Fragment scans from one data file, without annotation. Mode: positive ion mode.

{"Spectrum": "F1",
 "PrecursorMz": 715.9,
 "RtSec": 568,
 "peaks": {"597.3": 999,"319.2": 979,"397.2": 938,"515.3": 770,"401.3": 528,"697.3": 328,"596.5": 313,"696.3": 275,"303.3": 165,"385.3": 139,"386.3": 132,"396.2": 119,"698.4": 119,"670.3": 107,"320.4": 99,"304.2": 94,"699.2": 92,"494.9": 89}}

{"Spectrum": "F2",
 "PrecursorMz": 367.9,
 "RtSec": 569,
 "peaks": {"204.9": 999,"202.9": 808,"349.0": 680,"204.0": 414,"350.2": 277,"174.9": 140,"307.0": 131,"352.2": 101,"351.1": 79,"323.2": 75,"277.0": 67,"306.1": 52,"339.1": 47,"358.1": 47,"247.0": 42,"324.2": 40,"239.2": 37,"206.1": 33}}

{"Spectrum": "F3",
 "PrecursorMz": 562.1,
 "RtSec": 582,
 "peaks": {"544.1": 999,"542.8": 986,"319.3": 701,"361.3": 682,"443.2": 628,"415.0": 511,"529.2": 379,"543.3": 345,"545.0": 278,"201.1": 261,"243.2": 255,"401.1": 133,"376.1": 130,"219.2": 99,"393.1": 96,"496.7": 85,"503.1": 79,"416.1": 61}}

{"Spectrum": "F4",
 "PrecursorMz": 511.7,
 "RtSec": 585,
 "peaks": {"494.2": 999,"493.1": 738,"331.0": 448,"400.0": 268,"476.2": 257,"475.3": 254,"477.2": 250,"289.0": 244,"492.3": 233,"349.1": 226,"229.1": 199,"365.2": 181,"330.2": 165,"382.3": 119,"391.0": 106,"329.2": 94,"230.1": 91,"383.1": 84}}

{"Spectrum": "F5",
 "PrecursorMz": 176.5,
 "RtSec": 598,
 "peaks": {"158.9": 999,"157.9": 833,"148.0": 318,"149.0": 266,"59.8": 239,"117.0": 126,"131.0": 113,"157.1": 90,"132.0": 84,"116.0": 72,"160.0": 68,"60.8": 59,"130.0": 56,"121.0": 55,"161.0": 51,"150.0": 42,"133.0": 31}}

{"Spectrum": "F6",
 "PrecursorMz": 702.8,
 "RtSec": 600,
 "peaks": {"583.2": 999,"319.2": 823,"383.2": 644,"501.3": 585,"401.2": 382,"479.0": 242,"579.9": 227,"683.2": 221,"684.2": 178,"584.4": 158,"685.2": 140,"201.0": 121,"502.4": 116,"384.3": 109,"360.1": 108,"320.3": 101,"402.3": 75,"657.1": 57}}

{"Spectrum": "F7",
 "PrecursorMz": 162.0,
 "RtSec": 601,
 "peaks": {"142.9": 999,"143.9": 772,"129.9": 334,"114.9": 270,"133.0": 151,"146.0": 138,"135.0": 123,"134.0": 104,"145.0": 89,"112.9": 68,"101.0": 63,"91.9": 54,"147.1": 53,"118.9": 37,"120.0": 36}}

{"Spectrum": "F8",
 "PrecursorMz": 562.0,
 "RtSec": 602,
 "peaks": {"319.2": 999,"443.3": 953,"361.1": 624,"243.1": 574,"201.1": 478,"401.3": 294,"543.1": 215,"544.1": 126,"415.0": 105,"552.0": 67,"545.2": 65,"416.0": 55}}

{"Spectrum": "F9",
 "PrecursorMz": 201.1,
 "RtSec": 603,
 "peaks": {"165.0": 999,"154.0": 904,"183.0": 460,"83.8": 361,"99.9": 168,"168.0": 155,"138.0": 132,"121.9": 39}}

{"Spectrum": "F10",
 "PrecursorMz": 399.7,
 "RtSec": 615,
 "peaks": {"250.0": 999,"298.0": 511,"382.0": 316,"381.1": 155,"383.1": 44,"264.1": 43}}

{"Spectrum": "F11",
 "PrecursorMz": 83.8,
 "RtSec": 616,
 "peaks": {"55.9": 999,"54.9": 375,"66.9": 307}}

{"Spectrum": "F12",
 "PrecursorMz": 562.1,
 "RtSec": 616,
 "peaks": {"319.2": 999,"443.2": 722,"361.3": 619,"243.2": 544,"201.1": 404,"543.2": 367,"401.2": 261,"544.1": 248,"544.9": 107,"415.0": 106,"416.0": 59,"414.0": 37,"517.4": 35,"284.2": 31}}

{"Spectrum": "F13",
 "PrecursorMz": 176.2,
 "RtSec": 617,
 "peaks": {"157.0": 999,"158.0": 798,"159.0": 630,"59.8": 481,"115.9": 352,"129.9": 281,"146.9": 31}}

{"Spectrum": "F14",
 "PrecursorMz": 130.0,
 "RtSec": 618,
 "peaks": {"69.8": 999,"112.0": 229,"70.9": 163,"87.9": 160,"83.8": 160,"59.8": 148,"112.9": 36}}

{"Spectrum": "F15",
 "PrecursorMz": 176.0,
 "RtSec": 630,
 "peaks": {"157.0": 999,"158.0": 700,"59.8": 423,"115.9": 303,"158.9": 273,"130.0": 222}}

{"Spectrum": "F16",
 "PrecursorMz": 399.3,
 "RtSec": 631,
 "peaks": {"250.0": 999,"298.0": 496,"382.0": 289,"380.1": 216,"381.1": 200,"206.9": 142,"389.4": 49,"383.0": 47}}

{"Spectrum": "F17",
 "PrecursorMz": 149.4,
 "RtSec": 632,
 "peaks": {"129.9": 999,"130.8": 512,"101.8": 178,"120.9": 136,"131.9": 104,"102.9": 53,"120.0": 37}}

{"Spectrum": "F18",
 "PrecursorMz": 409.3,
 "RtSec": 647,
 "peaks": {"376.2": 999,"377.2": 303,"395.2": 278,"378.2": 257,"393.2": 133,"392.3": 130,"250.2": 118,"266.1": 110,"391.3": 106,"161.0": 104,"221.1": 72,"362.3": 67,"249.1": 53,"268.1": 53,"363.2": 50,"394.3": 45,"222.1": 42,"390.3": 37}}

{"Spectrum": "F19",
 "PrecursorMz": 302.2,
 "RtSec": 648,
 "peaks": {"245.0": 999,"283.0": 272,"232.9": 218,"170.9": 159,"284.0": 152,"235.0": 142,"246.1": 113,"261.0": 105,"257.0": 103,"188.8": 72,"259.0": 64,"284.8": 58,"274.2": 58,"275.1": 56,"287.3": 52,"286.1": 45,"210.2": 40,"171.9": 39}}

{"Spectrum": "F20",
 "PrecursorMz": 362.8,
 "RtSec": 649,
 "peaks": {"332.2": 999,"344.1": 775,"226.9": 764,"279.0": 721,"261.0": 604,"345.2": 545,"226.0": 349,"294.0": 310,"294.9": 290,"300.3": 256,"304.3": 246,"250.1": 233,"307.1": 233,"343.3": 210,"316.1": 169,"316.9": 167,"318.2": 157,"301.2": 156}}

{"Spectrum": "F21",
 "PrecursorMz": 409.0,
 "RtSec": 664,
 "peaks": {"395.2": 999,"378.2": 695,"376.3": 257,"392.3": 188,"393.3": 109,"377.2": 86,"255.1": 60,"382.3": 60,"390.2": 59,"379.3": 54,"391.2": 40,"238.1": 36,"394.3": 36,"161.0": 31}}

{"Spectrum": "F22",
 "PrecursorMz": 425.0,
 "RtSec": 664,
 "peaks": {"392.2": 999,"406.2": 818,"409.2": 368,"407.2": 324,"393.2": 213,"410.3": 93,"236.9": 93,"396.2": 85,"176.9": 74,"408.2": 54,"379.3": 43,"266.0": 43,"191.0": 37,"357.2": 35,"397.4": 31}}

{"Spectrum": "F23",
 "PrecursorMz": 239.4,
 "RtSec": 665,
 "peaks": {"222.2": 999,"83.9": 307,"211.0": 151,"210.0": 128,"91.8": 112,"221.0": 87,"220.0": 77,"170.9": 70,"94.9": 66,"225.0": 62,"97.8": 55,"223.0": 51,"212.0": 48,"81.0": 47,"119.0": 44,"108.9": 43,"196.0": 40,"224.1": 39}}

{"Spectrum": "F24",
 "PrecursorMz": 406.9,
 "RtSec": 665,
 "peaks": {"391.2": 999,"374.2": 556,"389.2": 400,"252.0": 378,"392.3": 350,"378.1": 340,"388.2": 332,"238.1": 251,"175.0": 244,"309.1": 232,"375.3": 223,"244.1": 221,"253.1": 195,"379.2": 188,"239.0": 154,"390.2": 151,"349.1": 149,"334.1": 143}}

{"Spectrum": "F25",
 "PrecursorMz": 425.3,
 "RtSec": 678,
 "peaks": {"392.3": 999,"406.2": 910,"409.2": 679,"407.2": 478,"408.3": 414,"393.3": 300,"237.0": 259,"410.2": 167,"266.1": 109,"394.3": 93,"310.0": 88,"396.3": 73,"365.1": 70,"191.1": 65,"265.0": 61,"379.2": 59,"411.2": 50,"357.1": 47}}

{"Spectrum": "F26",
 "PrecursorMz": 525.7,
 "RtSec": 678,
 "peaks": {"507.2": 999,"508.2": 635,"506.2": 558,"341.2": 328,"354.3": 297,"515.2": 266,"516.0": 233,"509.2": 228,"314.3": 226,"345.2": 205,"378.1": 203,"409.1": 181,"482.1": 151,"371.4": 142,"379.1": 137,"481.2": 135,"480.2": 130,"410.2": 128}}

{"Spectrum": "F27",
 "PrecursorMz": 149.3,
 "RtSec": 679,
 "peaks": {"130.1": 999,"130.9": 148,"101.8": 137}}

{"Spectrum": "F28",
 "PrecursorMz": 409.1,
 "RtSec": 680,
 "peaks": {"395.2": 999,"378.2": 666,"392.3": 137,"393.3": 64,"379.3": 59,"376.2": 58,"382.3": 58,"255.0": 53}}

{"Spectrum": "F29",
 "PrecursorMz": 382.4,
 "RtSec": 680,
 "peaks": {"365.4": 999,"350.3": 348,"367.3": 313,"241.0": 220,"227.0": 217,"351.4": 200,"201.1": 181,"220.3": 133,"212.1": 99,"341.1": 96,"315.3": 85,"364.8": 78,"224.1": 65,"187.1": 64,"227.9": 63,"339.3": 56,"338.2": 49,"301.2": 46}}

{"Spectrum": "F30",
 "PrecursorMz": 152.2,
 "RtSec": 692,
 "peaks": {"109.9": 999,"122.9": 775,"134.0": 752,"123.9": 662,"134.9": 361,"110.9": 351,"133.0": 334,"108.9": 298,"95.0": 263,"127.9": 164,"107.9": 136,"125.0": 135,"107.0": 123,"105.0": 92,"95.9": 81,"96.9": 70,"119.0": 59,"137.1": 59}}

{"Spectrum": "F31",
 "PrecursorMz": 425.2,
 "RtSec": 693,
 "peaks": {"406.3": 999,"392.3": 918,"409.2": 887,"407.3": 608,"237.1": 464,"410.2": 343,"393.3": 306,"408.2": 276,"266.0": 184,"265.0": 169,"310.1": 166,"365.0": 123,"378.2": 87,"282.1": 84,"379.2": 82,"396.3": 81,"394.3": 79,"256.1": 64}}

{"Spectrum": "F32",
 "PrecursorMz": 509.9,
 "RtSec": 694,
 "peaks": {"475.2": 999,"329.1": 822,"491.1": 578,"364.1": 158,"476.1": 158,"492.1": 115,"330.1": 91,"445.0": 70,"209.0": 65,"311.1": 51,"295.2": 48,"365.0": 46}}

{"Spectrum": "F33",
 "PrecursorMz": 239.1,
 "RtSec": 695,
 "peaks": {"222.0": 999,"91.9": 595,"211.0": 586,"210.0": 557,"83.8": 473,"221.0": 350,"171.0": 277,"220.0": 241,"225.0": 211,"226.7": 179,"195.0": 158,"217.9": 148,"223.1": 134,"212.0": 131,"224.0": 103,"193.0": 97,"196.0": 96,"80.8": 95}}

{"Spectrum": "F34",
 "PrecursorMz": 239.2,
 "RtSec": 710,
 "peaks": {"222.1": 999,"211.0": 432,"210.0": 425,"91.9": 403,"83.8": 370,"221.1": 274,"226.6": 197,"220.0": 178,"170.9": 173,"224.9": 172,"223.1": 160,"217.9": 109,"212.1": 106,"195.0": 106,"196.0": 104,"98.0": 81,"224.0": 77,"145.0": 76}}

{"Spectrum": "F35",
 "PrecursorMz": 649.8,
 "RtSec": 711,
 "peaks": {"631.3": 999,"507.2": 624,"589.2": 433,"603.3": 428,"632.3": 224,"574.2": 205,"489.2": 200,"630.3": 158,"477.2": 155,"325.1": 139,"604.3": 139,"550.4": 125,"522.2": 121,"567.3": 112,"504.3": 111,"449.3": 108,"549.3": 107,"590.2": 105}}

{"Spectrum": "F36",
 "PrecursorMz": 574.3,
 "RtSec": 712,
 "peaks": {"556.3": 999,"432.2": 677,"450.4": 149,"407.0": 99,"557.4": 56,"555.4": 48}}

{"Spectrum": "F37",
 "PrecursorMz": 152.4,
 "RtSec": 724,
 "peaks": {"134.0": 999,"124.0": 735,"110.9": 732,"135.0": 490,"125.0": 289,"109.9": 262,"96.0": 147,"128.9": 121,"122.9": 109,"108.9": 85,"122.0": 65,"107.0": 65,"80.9": 63,"83.8": 60,"107.9": 45,"97.0": 38,"82.0": 32}}

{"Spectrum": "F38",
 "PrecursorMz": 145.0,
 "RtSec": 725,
 "peaks": {"117.9": 999,"97.9": 207,"117.0": 192,"103.9": 173,"98.9": 167,"115.9": 85,"126.8": 47,"126.0": 41}}

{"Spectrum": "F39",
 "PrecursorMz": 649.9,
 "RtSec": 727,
 "peaks": {"631.3": 999,"507.2": 651,"603.3": 536,"589.3": 462,"632.3": 385,"325.1": 199,"630.3": 198,"489.2": 194,"604.3": 184,"549.3": 167,"574.2": 165,"477.3": 161,"550.3": 160,"508.2": 150,"590.3": 149,"449.2": 140,"567.3": 136,"407.1": 129}}

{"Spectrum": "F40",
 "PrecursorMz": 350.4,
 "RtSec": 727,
 "peaks": {"238.1": 999,"332.1": 988,"322.2": 785,"333.2": 702,"323.3": 502,"210.0": 493,"209.1": 474,"239.1": 452,"290.2": 384,"331.0": 335,"321.2": 282,"224.1": 249,"308.1": 230,"279.1": 219,"334.2": 215,"223.1": 202,"161.0": 201,"211.1": 200}}

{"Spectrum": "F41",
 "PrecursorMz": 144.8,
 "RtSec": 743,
 "peaks": {"116.9": 999,"102.9": 982,"98.0": 850,"103.9": 661,"126.0": 332,"127.0": 309,"98.9": 279,"116.0": 272,"102.0": 251,"114.9": 224,"114.0": 178,"71.9": 165,"117.9": 159,"97.0": 145,"87.9": 125,"84.9": 124,"83.9": 89,"70.8": 50}}

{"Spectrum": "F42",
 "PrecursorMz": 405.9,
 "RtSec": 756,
 "peaks": {"391.2": 999,"387.1": 919,"214.0": 484,"252.1": 342,"388.1": 337,"374.4": 311,"175.0": 287,"395.9": 267,"378.3": 252,"362.1": 232,"238.1": 222,"292.2": 221,"361.3": 220,"309.3": 212,"389.2": 200,"308.2": 178,"253.2": 151,"377.1": 123}}

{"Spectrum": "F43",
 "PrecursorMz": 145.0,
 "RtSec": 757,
 "peaks": {"102.9": 999,"103.7": 622,"118.0": 421,"116.9": 290,"97.8": 215,"126.9": 190,"102.0": 107,"98.8": 105,"115.9": 86,"126.0": 66,"96.9": 62,"83.9": 61,"113.9": 53,"85.0": 50,"128.0": 42,"71.9": 39,"75.9": 34}}

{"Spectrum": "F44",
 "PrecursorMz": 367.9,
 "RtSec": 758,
 "peaks": {"203.0": 999,"205.0": 983,"349.2": 441,"352.3": 339,"204.0": 299,"350.2": 295,"307.0": 207,"351.2": 197,"358.2": 165,"226.0": 121,"324.2": 116,"323.1": 107,"227.1": 92,"240.1": 92,"214.1": 88,"306.1": 88,"239.1": 84,"174.8": 82}}

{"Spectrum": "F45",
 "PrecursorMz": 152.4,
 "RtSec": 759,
 "peaks": {"124.0": 999,"133.9": 885,"110.9": 884,"134.8": 522,"124.9": 370,"109.9": 331,"106.9": 136,"96.0": 132,"109.0": 121,"94.9": 115,"122.9": 94,"128.9": 80,"83.9": 76,"105.9": 73,"107.9": 66,"137.0": 41}}

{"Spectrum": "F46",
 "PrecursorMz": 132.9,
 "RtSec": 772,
 "peaks": {"85.9": 999,"86.8": 153,"114.9": 111,"115.9": 37,"104.9": 33}}

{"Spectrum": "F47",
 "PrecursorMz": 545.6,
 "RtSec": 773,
 "peaks": {"527.1": 999,"526.2": 779,"528.2": 403,"427.2": 314,"398.1": 235,"303.2": 230,"385.3": 211,"399.1": 185,"529.1": 154,"429.2": 136,"535.3": 135,"227.1": 134,"501.1": 124,"345.3": 120,"448.2": 113,"319.2": 109,"416.0": 107,"536.0": 106}}

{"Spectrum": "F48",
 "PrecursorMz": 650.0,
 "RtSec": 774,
 "peaks": {"631.3": 999,"507.2": 653,"632.3": 445,"603.3": 435,"589.2": 428,"477.2": 233,"574.2": 219,"590.2": 179,"489.2": 174,"325.1": 158,"604.3": 157,"549.4": 154,"567.2": 142,"633.2": 142,"449.2": 140,"407.1": 131,"522.2": 131,"307.0": 130}}

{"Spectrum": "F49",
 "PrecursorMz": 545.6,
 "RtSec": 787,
 "peaks": {"527.1": 999,"526.2": 456,"427.3": 364,"528.3": 358,"385.2": 291,"303.2": 237,"399.0": 208,"345.3": 187,"536.1": 150,"501.2": 133,"398.0": 125,"227.1": 121,"509.1": 119,"361.3": 108,"447.1": 106,"484.4": 99,"201.1": 82,"535.3": 80}}

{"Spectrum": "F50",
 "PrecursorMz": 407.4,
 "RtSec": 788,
 "peaks": {"393.2": 999,"376.2": 928,"391.2": 586,"390.2": 387,"238.1": 335,"389.1": 319,"388.1": 303,"252.0": 295,"239.0": 276,"240.1": 256,"253.1": 192,"175.0": 184,"266.1": 156,"392.2": 151,"309.1": 146,"378.2": 145,"246.2": 141,"362.3": 127}}

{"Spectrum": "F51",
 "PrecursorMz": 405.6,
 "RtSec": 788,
 "peaks": {"386.2": 999,"387.1": 796,"395.9": 478,"391.3": 424,"292.1": 348,"374.4": 320,"214.0": 291,"388.1": 216,"361.2": 190,"389.3": 183,"306.2": 170,"252.1": 164,"239.0": 157,"378.2": 156,"395.2": 154,"382.5": 147,"278.2": 126,"238.2": 125}}

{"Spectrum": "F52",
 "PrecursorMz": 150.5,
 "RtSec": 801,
 "peaks": {"132.9": 999,"122.0": 428,"119.9": 357,"132.0": 280,"104.0": 276,"108.0": 83,"123.1": 66,"121.0": 42}}

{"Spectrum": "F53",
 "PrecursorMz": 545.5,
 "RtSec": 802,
 "peaks": {"527.1": 999,"526.1": 630,"528.3": 573,"427.2": 342,"303.2": 317,"385.2": 246,"399.1": 188,"319.4": 166,"345.4": 150,"500.3": 132,"535.7": 131,"398.1": 128,"227.1": 127,"373.5": 127,"397.2": 115,"414.1": 115,"416.0": 111,"429.2": 107}}

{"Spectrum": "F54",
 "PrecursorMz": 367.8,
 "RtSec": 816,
 "peaks": {"205.0": 999,"203.0": 845,"349.0": 645,"351.2": 434,"226.1": 308,"352.2": 275,"204.0": 233,"350.2": 197,"307.0": 170,"225.1": 159,"238.1": 157,"239.1": 119,"240.1": 111,"252.0": 96,"357.7": 90,"340.2": 81,"324.3": 76,"336.4": 71}}

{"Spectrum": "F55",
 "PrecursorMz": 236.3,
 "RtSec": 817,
 "peaks": {"165.9": 999,"207.0": 608,"161.9": 519,"109.9": 433,"217.0": 280,"190.0": 215,"218.0": 150,"137.9": 121,"208.0": 93,"191.0": 88,"166.9": 83,"69.8": 75,"209.0": 73,"149.0": 62,"163.0": 60,"219.0": 57,"192.0": 50,"194.1": 33}}

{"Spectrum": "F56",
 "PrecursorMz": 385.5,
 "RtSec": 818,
 "peaks": {"366.1": 999,"367.1": 827,"368.1": 461,"375.4": 304,"355.2": 127,"267.1": 124,"269.2": 112,"354.2": 105,"324.9": 105,"340.2": 104,"265.1": 101,"369.2": 91,"287.1": 91,"324.1": 86,"343.5": 85,"349.2": 81,"255.2": 76,"271.0": 73}}

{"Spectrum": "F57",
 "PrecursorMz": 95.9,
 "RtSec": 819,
 "peaks": {"76.8": 999,"66.8": 859,"67.9": 257,"77.9": 61,"53.0": 59}}

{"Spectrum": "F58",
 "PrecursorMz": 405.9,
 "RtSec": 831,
 "peaks": {"391.3": 999,"387.2": 952,"388.2": 472,"396.2": 342,"292.2": 334,"252.1": 326,"214.0": 292,"309.2": 265,"395.6": 238,"362.1": 228,"374.4": 221,"359.3": 213,"361.2": 210,"266.2": 198,"306.2": 197,"389.2": 197,"348.2": 195,"175.0": 191}}

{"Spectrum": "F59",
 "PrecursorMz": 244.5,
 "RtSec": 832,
 "peaks": {"227.0": 999,"226.0": 606,"146.9": 414,"217.0": 279,"198.0": 122,"228.1": 103,"129.0": 101,"185.0": 100,"181.1": 94,"119.9": 85,"155.9": 60,"216.1": 54,"184.1": 49,"200.1": 46,"202.0": 43,"148.0": 42,"214.0": 41,"199.1": 41}}

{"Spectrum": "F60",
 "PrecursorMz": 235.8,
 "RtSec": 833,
 "peaks": {"165.9": 999,"207.0": 662,"162.0": 523,"109.9": 405,"217.0": 284,"190.0": 219,"218.0": 123,"137.8": 116,"208.0": 99,"167.0": 70,"191.1": 70,"69.9": 58,"162.9": 53,"149.0": 41,"192.0": 36}}

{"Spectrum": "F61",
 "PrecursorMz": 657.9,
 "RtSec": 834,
 "peaks": {"556.3": 999,"639.3": 796,"595.3": 511,"613.3": 246,"640.3": 243,"557.3": 221,"596.3": 168,"638.3": 96,"449.2": 74,"336.1": 71,"538.3": 67,"614.3": 56,"612.4": 34,"510.3": 33}}

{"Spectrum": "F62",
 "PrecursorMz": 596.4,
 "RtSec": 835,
 "peaks": {"387.2": 999,"274.1": 684,"388.2": 235,"484.3": 92,"510.4": 76,"538.4": 65,"397.3": 49,"441.4": 49,"275.3": 48,"577.4": 47}}

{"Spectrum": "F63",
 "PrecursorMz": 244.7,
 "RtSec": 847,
 "peaks": {"227.0": 999,"217.0": 660,"146.9": 454,"226.1": 400,"228.0": 203,"181.1": 182,"119.9": 182,"185.0": 128,"155.9": 109,"148.1": 108,"198.0": 92,"199.0": 89,"216.1": 54,"129.0": 50,"203.1": 45,"214.1": 41,"208.8": 38,"155.0": 38}}

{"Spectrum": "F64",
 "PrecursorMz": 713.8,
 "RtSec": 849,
 "peaks": {"694.3": 999,"695.3": 913,"668.3": 560,"696.3": 444,"597.4": 266,"566.1": 232,"669.3": 212,"598.2": 183,"682.3": 165,"584.2": 150,"594.4": 147,"370.0": 145,"703.4": 134,"667.0": 124,"566.8": 119,"697.3": 119,"599.3": 117,"456.1": 111}}

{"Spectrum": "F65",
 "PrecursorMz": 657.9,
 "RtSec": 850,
 "peaks": {"556.2": 999,"639.2": 822,"595.3": 577,"613.2": 246,"638.3": 117,"640.3": 106,"449.3": 78,"538.3": 63,"336.2": 54,"557.3": 52,"597.2": 50,"596.3": 47,"362.3": 37}}

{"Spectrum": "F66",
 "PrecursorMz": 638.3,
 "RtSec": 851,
 "peaks": {"595.3": 999,"538.2": 224,"621.3": 184,"510.3": 147,"556.4": 82,"318.1": 62,"441.3": 46,"577.4": 41,"620.2": 37,"431.4": 30}}

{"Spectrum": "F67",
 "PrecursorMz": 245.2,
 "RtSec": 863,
 "peaks": {"227.0": 999,"217.0": 557,"146.9": 467,"226.1": 356,"228.0": 272,"181.1": 160,"184.9": 132,"119.9": 124,"198.0": 96,"148.0": 80,"129.0": 80,"218.1": 76,"155.9": 73,"203.0": 67,"200.0": 63,"216.0": 59,"202.1": 51,"214.1": 46}}

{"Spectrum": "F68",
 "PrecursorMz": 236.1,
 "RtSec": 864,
 "peaks": {"165.9": 999,"207.0": 601,"162.0": 532,"109.9": 420,"217.0": 278,"190.0": 185,"218.0": 131,"137.8": 118,"208.0": 77,"166.9": 75,"191.0": 65,"69.9": 62,"162.9": 35,"219.0": 31}}

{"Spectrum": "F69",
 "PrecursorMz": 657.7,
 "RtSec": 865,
 "peaks": {"556.2": 999,"639.3": 783,"595.3": 537,"557.2": 275,"640.3": 268,"613.3": 256,"596.3": 166,"638.1": 101,"614.3": 89,"538.3": 75,"449.3": 73,"336.1": 68,"638.7": 56,"510.2": 52,"539.3": 35,"477.2": 34,"509.1": 31,"621.4": 31}}

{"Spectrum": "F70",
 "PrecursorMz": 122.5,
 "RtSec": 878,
 "peaks": {"94.9": 999,"80.9": 176,"81.9": 113,"93.9": 90}}

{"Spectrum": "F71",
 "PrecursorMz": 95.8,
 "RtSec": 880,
 "peaks": {"66.8": 999,"76.8": 727,"54.8": 579,"67.9": 451,"77.9": 144,"83.3": 86,"78.9": 83,"96.1": 60,"54.0": 54,"52.7": 38}}

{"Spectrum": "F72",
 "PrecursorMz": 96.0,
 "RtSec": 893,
 "peaks": {"66.8": 999,"76.8": 912,"54.8": 832,"67.9": 489,"78.0": 257,"53.8": 61,"79.0": 42,"52.8": 33}}

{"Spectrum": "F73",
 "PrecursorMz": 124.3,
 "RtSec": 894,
 "peaks": {"82.7": 999,"95.8": 671,"69.8": 368,"100.8": 299,"94.9": 292,"105.9": 205,"107.0": 158,"81.9": 121,"96.9": 98,"80.9": 85,"83.9": 56}}

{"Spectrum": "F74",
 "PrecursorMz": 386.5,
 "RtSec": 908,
 "peaks": {"368.1": 999,"367.1": 613,"287.1": 326,"369.1": 321,"249.1": 289,"376.6": 182,"326.1": 135,"341.4": 118,"377.2": 109,"343.0": 106,"286.1": 98,"342.1": 97,"339.3": 91,"267.2": 90,"325.3": 83,"357.0": 80,"212.2": 78,"370.1": 69}}

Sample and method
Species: Streptomyces coelicolor
Acquired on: LTQ FT
Preparation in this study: nanoDESI-MS directly from colonies on agar; polar and non-polar extraction solvents; LTQ FT instrument.
Study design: Streptomyces coelicolor colonies on agar were analysed by nanoDESI-MS to test the effect of an actinobacterial signaling metabolite (HYM) compared with untreated controls. Colonies were sampled over several days in polar and non-polar modes.
Treatment: HYM signaling metabolite
Time: day 4
Method: nanoDESI-MS polar
Material: colony on agar
Title: Streptomyces coelicolor vs. bacterial signaling molecules
